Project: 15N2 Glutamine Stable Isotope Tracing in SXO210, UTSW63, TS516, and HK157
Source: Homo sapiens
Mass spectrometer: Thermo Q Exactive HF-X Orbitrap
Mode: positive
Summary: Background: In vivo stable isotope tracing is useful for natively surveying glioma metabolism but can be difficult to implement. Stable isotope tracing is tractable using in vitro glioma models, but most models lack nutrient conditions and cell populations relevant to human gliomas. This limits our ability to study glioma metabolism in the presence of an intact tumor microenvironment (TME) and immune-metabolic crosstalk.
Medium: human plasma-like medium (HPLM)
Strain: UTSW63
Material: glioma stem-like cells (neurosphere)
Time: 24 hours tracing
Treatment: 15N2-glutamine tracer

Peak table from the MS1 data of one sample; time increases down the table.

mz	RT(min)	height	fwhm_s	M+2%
283.018	9.59	3.5e4	8	-
318.058	9.59	2.4e4	19	-
213.123	9.59	2.2e4	15	-
194.102	9.61	3.2e4	14	-
261.036	9.61	2.2e4	8	-
274.273	9.61	2.1e4	47	-
164.929	9.63	4.8e4	46	-
380.867	9.63	2.2e4	76	-
298.993	9.63	2.1e4	9	-
224.062	9.63	2.1e4	54	-
147.076	9.65	3.1e5	5	-
96.921	9.65	1.9e5	36	-
80.948	9.65	1.8e5	35	-
112.895	9.65	1.1e5	46	-
82.945	9.65	6.4e4	13	-
98.919	9.65	6.3e4	19	-
303.902	9.65	4.0e4	33	-
134.081	9.65	2.7e4	34	-
136.061	9.66	1.8e5	14	-
354.856	9.66	3.0e4	48	-
157.097	9.66	2.4e4	45	-
155.081	9.66	2.1e4	9	-
114.892	9.68	2.6e4	25	-
115.086	9.68	2.1e4	7	-
322.909	9.70	8.1e4	86	-
234.909	9.70	2.3e4	33	-
247.003	9.70	2.2e4	27	-
299.083	9.70	2.0e4	6	-
97.065	9.70	2.0e4	20	-
375.222	9.72	9.2e4	12	-
277.102	9.72	8.6e4	8	-
236.898	9.72	2.6e4	56	-
438.840	9.72	2.1e4	22	-
188.115	9.72	2.1e4	9	-
294.876	9.74	3.7e4	69	-
517.902	9.74	2.2e4	6	-
420.831	9.76	3.4e4	19	-
305.898	9.76	3.2e4	12	-
226.904	9.76	2.7e4	8	-
364.865	9.76	2.3e4	21	-
414.823	9.76	2.2e4	9	-
184.919	9.78	5.7e4	19	-
266.865	9.78	4.0e4	23	-
349.016	9.78	2.1e4	7	-
149.059	9.78	2.1e4	21	-
360.864	9.80	3.0e4	25	-
342.854	9.80	2.9e4	54	-
321.912	9.80	2.4e4	78	-
218.936	9.80	2.3e4	21	-
382.875	9.82	5.5e4	47	-
80.954	9.82	2.6e4	31	-
200.893	9.84	4.2e4	45	-
336.846	9.84	2.7e4	46	-
172.096	9.84	2.0e4	36	-
134.117	9.86	5.6e4	19	-
113.071	9.86	4.8e4	20	-
679.102	9.86	3.8e4	13	-
195.122	9.86	3.3e4	21	-
362.061	9.86	2.9e4	9	-
138.066	9.86	2.3e4	41	-
89.072	9.86	2.0e4	8	-
108.044	9.86	2.0e4	11	-
128.081	9.86	2.0e4	22	-
340.080	9.88	5.4e4	9	-
116.107	9.88	2.4e4	19	-
416.859	9.88	2.2e4	26	-
635.138	9.90	1.8e5	11	-
657.120	9.90	7.2e4	11	-
651.113	9.90	6.0e4	11	-
553.949	9.90	3.7e4	15	-
611.974	9.90	3.5e4	7	-
209.012	9.90	3.4e4	7	-
484.114	9.90	3.0e4	8	-
611.931	9.90	2.8e4	13	-
193.133	9.90	2.7e4	55	-
534.873	9.90	2.5e4	26	-
235.080	9.90	2.5e4	18	-
107.085	9.90	2.4e4	50	-
105.074	9.90	2.0e4	18	-
315.078	9.92	1.4e5	14	-
72.081	9.92	1.1e5	77	-
122.056	9.92	6.2e4	21	-
89.107	9.92	4.2e4	16	-
307.082	9.92	4.2e4	9	-
252.048	9.92	3.1e4	22	-
412.888	9.92	2.4e4	54	-
382.847	9.92	2.3e4	7	-
293.097	9.92	2.3e4	31	-
92.057	9.92	2.2e4	13	-
213.123	9.92	2.1e4	16	-
136.061	9.94	1.7e5	29	-
148.060	9.94	1.3e5	7	-
147.076	9.94	8.9e4	5	-
744.081	9.94	7.5e4	11	-
589.921	9.94	4.2e4	15	-
611.902	9.94	3.8e4	7	-
627.877	9.94	3.3e4	7	-
655.937	9.94	3.3e4	9	-
649.929	9.94	3.2e4	11	-
197.053	9.94	3.1e4	46	-
